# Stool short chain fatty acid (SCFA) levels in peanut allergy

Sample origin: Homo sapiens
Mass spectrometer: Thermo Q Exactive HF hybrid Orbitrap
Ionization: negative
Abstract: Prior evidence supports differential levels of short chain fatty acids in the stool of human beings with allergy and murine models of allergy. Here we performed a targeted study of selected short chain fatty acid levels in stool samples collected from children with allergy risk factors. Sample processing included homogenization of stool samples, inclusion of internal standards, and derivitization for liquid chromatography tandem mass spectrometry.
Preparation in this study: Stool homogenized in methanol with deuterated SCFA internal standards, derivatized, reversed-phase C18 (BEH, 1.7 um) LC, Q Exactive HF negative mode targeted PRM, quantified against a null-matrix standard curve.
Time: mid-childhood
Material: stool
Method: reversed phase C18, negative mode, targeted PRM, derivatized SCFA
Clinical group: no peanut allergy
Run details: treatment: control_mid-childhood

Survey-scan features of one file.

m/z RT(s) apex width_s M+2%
204.9661 290 5.2e3 2 -
222.9832 290 5.1e3 13 -
180.8121 290 5.0e3 2 -
186.1128 290 4.2e3 1 -
358.8101 290 5.6e3 1 -
210.9494 290 5.5e3 10 -
204.9017 290 4.0e3 5 -
391.8880 290 5.2e3 4 -
216.9090 290 4.8e3 5 -
241.9134 290 4.3e3 3 -
401.9253 290 4.0e3 3 -
191.9311 290 7.1e3 25 -
320.8861 290 5.7e3 10 -
254.0780 290 5.5e3 2 -
154.0135 290 5.3e3 6 -
342.8431 290 5.2e3 4 -
316.8872 290 5.1e3 4 -
159.9643 290 4.8e3 3 -
338.0606 291 1.2e4 4 -
218.9629 291 6.5e3 15 -
180.9226 291 5.2e3 2 -
225.0707 291 5.0e3 3 -
212.0973 291 3.8e3 2 -
268.0575 291 2.1e4 4 -
309.0841 291 6.5e3 3 -
174.0012 291 6.0e3 4 -
211.9076 291 4.4e3 5 -
369.9217 291 4.1e3 5 -
224.8031 291 5.8e3 3 -
402.8549 291 4.4e3 3 -
159.8858 291 4.4e3 3 -
251.1147 292 7.9e3 3 -
182.9207 292 5.4e3 7 -
328.8944 292 5.2e3 5 -
433.8366 292 4.8e3 6 -
159.8684 292 4.5e3 6 -
254.9055 292 4.3e3 4 -
453.8552 292 4.0e3 4 -
243.9260 292 3.9e3 3 -
252.9964 292 1.6e4 168 -
342.0941 292 8.9e3 4 -
154.8975 292 7.2e3 32 -
171.8312 292 6.2e3 19 -
180.9226 292 6.0e3 3 -
307.8747 292 5.7e3 4 -
160.8410 292 4.3e3 5 -
258.0382 292 4.2e3 3 -
224.9126 292 5.8e3 26 -
180.9295 292 8.4e3 12 -
405.8761 292 5.3e3 10 -
154.9318 292 4.8e3 1 -
257.9085 292 4.5e3 1 -
315.1099 293 1.6e4 3 -
207.9836 293 7.1e3 8 -
468.8967 293 5.9e3 6 -
162.8381 293 5.0e3 8 -
187.9337 293 5.0e3 16 -
340.8860 293 4.3e3 2 -
176.8833 293 4.3e3 2 -
299.8411 293 4.0e3 3 -
150.9334 293 3.9e3 2 -
230.8996 293 5.1e3 19 -
307.8958 293 4.7e3 2 -
249.9185 293 4.2e3 3 -
383.8512 293 3.9e3 3 -
382.8382 293 6.4e3 8 -
336.8906 293 5.8e3 23 -
286.9697 293 4.6e3 16 -
316.8872 293 4.5e3 5 -
381.9149 293 4.2e3 3 -
248.9092 293 5.8e3 27 -
328.8942 293 4.6e3 5 -
173.1174 293 4.5e3 5 -
184.8964 293 4.5e3 5 -
195.9270 293 3.9e3 3 -
289.8854 294 4.7e3 8 -
216.9280 294 4.0e3 3 -
159.0846 294 3.8e3 2 -
163.0391 294 4.7e3 7 -
333.8384 294 5.1e3 9 -
287.9160 294 4.3e3 2 -
176.8833 294 4.2e3 4 -
296.0886 295 6.5e3 5 -
489.8709 295 5.7e3 18 -
156.9866 295 4.6e3 6 -
190.0138 295 6.5e3 2 -
311.8333 295 4.5e3 6 -
240.8704 295 4.2e3 8 -
353.8568 295 6.3e3 7 -
180.9226 295 5.6e3 3 -
159.9642 295 4.4e3 3 -
208.9730 295 4.3e3 8 -
290.8984 295 4.1e3 5 -
239.8963 296 4.1e3 10 -
257.0487 296 4.1e3 2 -
235.9898 296 1.4e4 4 -
171.0191 296 6.3e3 18 -
181.0154 296 5.8e3 21 -
334.8804 296 3.8e3 3 -
157.8713 296 9.7e3 4 -
226.8973 296 5.0e3 7 -
180.8119 296 4.6e3 3 -
195.9063 296 4.5e3 2 -
300.9190 296 3.9e3 3 -
405.1026 297 1.4e4 3 -
378.1418 297 6.5e3 4 -
174.0012 297 5.0e3 15 -
445.8313 297 5.0e3 5 -
317.9449 297 4.9e3 10 -
390.8742 297 4.4e3 2 -
277.9063 297 4.3e3 4 -
451.1082 297 1.0e4 3 -
303.9318 297 5.5e3 16 -
373.0918 297 4.4e3 2 -
266.0782 297 3.8e3 3 -
353.8569 297 6.7e3 3 -
218.9339 297 4.6e3 4 -
287.9159 297 4.2e3 2 -
154.0135 298 4.3e3 2 -
216.0126 298 5.6e3 6 -
295.1046 298 4.7e3 3 -
373.9051 298 4.9e3 4 -
154.9318 298 4.8e3 9 -
254.9055 298 4.3e3 7 -
316.8487 298 4.2e3 3 -
216.9280 298 4.0e3 3 -
180.9225 298 5.4e3 2 -
247.8845 298 4.0e3 1 -
235.9898 299 1.3e4 5 -
438.8736 299 4.4e3 5 -
186.1128 299 1.2e4 4 -
418.8458 299 5.3e3 12 -
231.8709 299 4.7e3 5 -
357.8572 299 4.5e3 6 -
383.8513 299 4.0e3 4 -
180.8121 299 5.1e3 8 -
376.9034 299 4.1e3 2 -
203.0555 300 4.8e3 3 -
173.1174 300 4.2e3 4 -
216.9089 300 4.1e3 3 -
180.9226 300 6.4e3 5 -
255.9217 300 5.3e3 16 -
316.8744 300 4.9e3 3 -
346.8017 300 4.4e3 2 -
328.8943 300 4.4e3 3 -
382.8382 300 4.2e3 3 -
261.9196 300 4.2e3 7 -
215.9261 300 4.1e3 2 -
252.8829 300 5.5e3 4 -
235.9620 300 4.8e3 8 -
307.8748 300 4.7e3 13 -
316.8872 300 4.7e3 12 -
492.1474 300 4.6e3 2 -
218.9698 300 4.9e3 23 -
211.9076 300 4.5e3 4 -
154.9455 300 4.3e3 3 -
179.0341 300 4.2e3 7 -
328.9735 300 4.1e3 2 -
176.8833 300 4.1e3 2 -
241.9134 300 3.9e3 1 -
402.8986 301 4.2e3 5 -
172.9816 301 4.1e3 2 -
384.1049 301 1.2e4 5 -
174.9962 301 6.9e3 5 -
207.9838 301 6.8e3 16 -
255.8815 301 5.4e3 17 -
373.9052 301 5.0e3 10 -
210.9494 301 5.0e3 11 -
296.8901 301 4.9e3 8 -
182.9207 301 4.8e3 5 -
186.0012 301 4.3e3 5 -
464.8784 301 5.2e3 12 -
274.9602 301 5.0e3 2 -
340.8860 302 4.7e3 6 -
185.0060 302 6.0e3 16 -
468.8966 302 5.2e3 3 -
213.0221 302 5.1e3 10 -
401.9253 302 5.3e3 10 -
489.8709 302 4.6e3 9 -
240.8704 302 4.5e3 2 -
311.8334 302 4.2e3 3 -
255.9181 302 4.2e3 3 -
159.8684 302 4.1e3 5 -
219.8621 302 3.8e3 2 -
216.9089 302 5.5e3 2 -
207.9755 302 4.2e3 6 -
333.8385 302 4.2e3 3 -
198.1129 302 3.9e3 3 -
289.0943 303 1.8e4 4 -
329.9370 303 4.8e3 15 -
181.9166 303 4.7e3 10 -
280.9191 303 3.8e3 4 -
429.0956 303 1.6e4 5 -
235.9899 303 1.2e4 3 -
412.0761 303 8.0e3 6 -
361.1021 303 5.4e3 5 -
334.8805 303 4.4e3 3 -
412.0671 304 7.9e3 5 -
496.0798 304 9.3e3 6 -
235.8612 304 1.3e4 2 -
418.0636 304 1.2e4 6 -
459.0218 304 1.2e4 5 -
311.9344 304 5.6e3 21 -
287.9160 304 5.0e3 5 -
293.0892 304 4.9e3 3 -
377.0950 304 1.7e4 5 -
338.0743 304 1.4e4 4 -
292.0687 304 1.2e4 4 -
406.0617 304 7.6e3 3 -
308.1000 304 6.0e3 3 -
244.9475 304 5.2e3 22 -
226.8997 304 5.0e3 5 -
201.9055 304 4.8e3 8 -
413.0165 304 4.5e3 5 -
407.1208 304 4.5e3 1 -
327.0767 305 5.9e3 3 -
267.0462 305 4.4e3 6 -
201.0762 305 4.1e3 6 -
175.1159 305 5.5e3 2 -
163.0391 305 3.8e3 4 -
157.8714 305 9.2e3 8 -
222.9832 305 4.8e3 9 -
181.8967 305 4.4e3 3 -
154.9455 305 4.0e3 3 -
347.9420 305 3.8e3 4 -
334.1157 305 1.6e4 4 -
180.9227 305 7.1e3 10 -
395.9612 305 5.6e3 6 -
235.9901 306 1.3e4 4 -
227.9664 306 9.4e3 83 -
174.9962 306 7.4e3 10 -
181.0155 306 5.6e3 22 -
259.0135 306 4.4e3 7 -
198.8846 306 4.2e3 3 -
296.0886 306 8.3e3 6 -
224.0672 306 4.4e3 2 -
179.0342 306 3.9e3 2 -
323.9091 307 5.0e3 4 -
433.8367 307 4.4e3 2 -
244.8879 307 4.3e3 7 -
296.8902 307 4.2e3 5 -
402.8987 307 4.1e3 4 -
440.8895 307 5.8e3 27 -
222.8987 307 5.0e3 20 -
187.9337 307 5.7e3 4 -
436.8770 307 5.0e3 8 -
318.8747 308 5.1e3 6 -
224.0924 308 1.4e4 3 -
157.8714 308 1.0e4 2 -
159.8858 308 4.4e3 15 -
258.0382 308 4.1e3 2 -
216.9090 308 4.0e3 2 -
358.0893 308 5.8e3 1 -
328.8945 308 5.7e3 3 -
210.9830 308 5.6e3 8 -
322.1519 308 5.5e3 2 -
172.9363 308 5.5e3 19 -
353.8571 308 5.4e3 4 -
213.8871 308 4.2e3 5 -
235.8610 308 1.2e4 5 -
225.0615 308 6.2e3 13 -
207.8775 308 6.1e3 37 -
218.9630 308 4.3e3 3 -
308.1364 309 1.2e4 3 -
323.0997 309 1.1e4 3 -
181.9167 309 4.1e3 3 -
175.1159 309 2.4e4 3 -
196.9463 309 1.7e4 22 -
157.8715 309 1.2e4 1 -
234.7612 309 2.5e4 4 -
165.0184 309 1.7e4 84 -
235.8629 309 1.1e4 5 -
492.1472 309 7.0e3 3 -
154.9318 309 4.1e3 3 -
286.9697 310 4.2e3 5 -
214.8788 310 1.5e4 9 -
235.9903 310 1.1e4 3 -
324.9425 310 5.4e3 13 -
243.1040 310 4.5e3 2 -
416.8467 310 4.0e3 5 -
401.8850 310 6.1e3 24 -
182.9207 310 5.5e3 10 -
283.9541 310 5.4e3 5 -
155.9304 310 4.6e3 2 -
266.0859 311 1.2e4 3 -
399.9692 311 8.7e3 4 -
389.9407 311 6.4e3 3 -
339.1000 311 6.0e3 4 -
257.0489 311 4.6e3 9 -
371.0059 311 2.1e4 4 -
457.9835 311 1.9e4 4 -
429.0428 311 8.1e3 4 -
477.0650 311 7.3e3 3 -
168.9230 311 6.2e3 1 -
349.0593 311 5.0e3 2 -
274.9603 311 4.8e3 7 -
207.0658 311 4.7e3 2 -
397.9722 311 2.3e4 4 -
378.0686 311 2.0e4 3 -
369.9979 311 1.9e4 4 -
416.0437 311 1.4e4 4 -
350.1470 311 1.2e4 3 -
404.0066 311 8.0e3 4 -
415.0274 311 7.3e3 4 -
380.0061 311 7.1e3 3 -
462.0277 311 6.2e3 3 -
276.9219 311 5.0e3 9 -
218.9630 311 4.4e3 2 -
154.0136 311 4.1e3 6 -
383.0373 311 1.8e4 4 -
391.0218 311 1.5e4 4 -
164.9281 311 1.4e4 2 -
363.0035 311 1.2e4 4 -
445.0464 311 8.7e3 4 -
375.0923 311 8.7e3 4 -
354.9750 311 8.2e3 3 -
383.0077 311 7.2e3 4 -
278.9214 311 7.1e3 35 -
390.0282 311 6.5e3 4 -
473.9929 311 6.0e3 3 -
355.8617 311 4.5e3 9 -
365.0035 312 2.9e4 4 -
367.0426 312 2.0e4 4 -
332.0633 312 1.7e4 3 -
465.9595 312 1.4e4 4 -
432.9911 312 1.1e4 4 -
249.0992 312 8.5e3 4 -
387.9436 312 8.4e3 4 -
410.0817 312 8.3e3 3 -
451.0250 312 8.2e3 3 -
262.0709 312 5.0e3 2 -
268.9069 312 4.5e3 2 -
327.0718 312 4.4e3 2 -
362.0494 312 1.5e4 3 -
347.0400 312 1.2e4 4 -
451.0155 312 1.1e4 3 -
417.0169 312 9.3e3 4 -
454.0252 312 8.4e3 4 -
437.9855 312 7.3e3 3 -
261.9492 312 5.3e3 3 -
438.9927 312 4.3e3 2 -
420.2730 312 2.9e4 3 -
364.9723 312 1.9e4 5 -
457.0123 312 1.6e4 4 -
406.0058 312 1.3e4 3 -
430.9907 312 1.2e4 3 -
296.0887 312 1.1e4 3 -
363.9783 312 1.1e4 4 -
247.0836 312 7.0e3 3 -
234.9339 312 5.6e3 30 -
280.9194 312 5.6e3 4 -
371.0116 312 5.1e3 3 -
419.0141 312 5.1e3 3 -
484.0311 312 4.6e3 2 -
383.0280 312 2.1e4 4 -
333.0704 312 1.3e4 3 -
366.9990 312 1.3e4 4 -
373.0041 312 1.0e4 4 -
154.9728 312 9.5e3 5 -
261.0630 312 9.3e3 4 -
454.0066 312 8.9e3 3 -
402.9963 312 8.3e3 4 -
369.0398 312 7.5e3 5 -
192.8897 312 7.4e3 18 -
413.9575 312 6.2e3 2 -
319.8876 312 5.4e3 14 -
275.9937 312 4.6e3 4 -
400.9486 313 1.4e4 4 -
235.9895 313 1.1e4 8 -
371.9962 313 8.3e3 4 -
423.0371 313 6.8e3 2 -
450.9954 313 5.4e3 3 -
157.8713 313 8.7e3 3 -
179.0342 313 4.8e3 2 -
159.1017 313 4.8e3 12 -
303.9319 313 4.5e3 9 -
231.8710 313 4.2e3 4 -
290.8986 313 3.9e3 5 -
196.8941 313 5.9e3 8 -
180.8118 313 5.6e3 4 -
222.8988 313 5.1e3 29 -
311.8519 313 4.0e3 2 -
162.0187 314 2.2e4 2 -
363.9646 314 8.3e3 7 -
272.0347 314 5.7e3 2 -
492.8056 314 5.5e3 7 -
240.9026 314 5.5e3 8 -
336.8907 314 6.1e3 5 -
191.9292 314 5.7e3 8 -
318.8748 314 5.1e3 16 -
160.9145 314 5.1e3 6 -
181.8967 314 4.6e3 2 -
263.1562 314 1.3e4 1 -
157.8713 314 8.7e3 2 -
265.0940 314 5.2e3 3 -
306.0844 314 4.8e3 2 -
393.8496 314 4.6e3 3 -
251.0783 315 8.2e3 4 -
182.9208 315 5.9e3 28 -
343.8935 315 5.6e3 29 -
